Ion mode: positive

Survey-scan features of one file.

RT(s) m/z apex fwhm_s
827 512.391 4.7e1 22
827 335.267 4.2e1 4
828 572.428 4.2e1 5
828 702.506 1.0e2 8
828 528.389 6.1e1 6
829 615.467 4.7e1 3
829 424.358 6.2e1 4
830 186.976 7.9e1 23
830 143.959 7.2e1 52
830 658.269 4.8e1 8
831 531.354 6.3e1 22
831 141.984 6.1e1 10
831 513.342 6.0e1 5
831 513.348 7.1e1 4
831 440.353 5.8e1 5
831 791.555 4.7e1 8
832 657.263 1.3e2 27
832 454.367 5.7e1 5
832 834.576 6.8e1 39
833 673.258 5.1e1 10
833 790.555 9.1e1 13
833 452.382 5.8e1 4
834 223.985 6.5e1 12
834 656.255 8.5e1 31
834 450.390 4.8e1 6
835 571.436 5.4e1 9
836 658.260 4.2e1 3
836 182.961 9.3e1 24
837 410.344 6.7e1 13
837 280.257 1.5e2 21
838 639.262 7.3e1 5
838 703.512 5.8e1 30
838 243.883 4.6e1 9
838 616.436 5.1e1 10
838 658.269 4.7e1 6
839 141.981 6.7e1 6
840 790.557 8.6e1 13
840 528.396 6.1e1 12
840 396.330 5.5e1 8
840 371.090 4.7e1 10
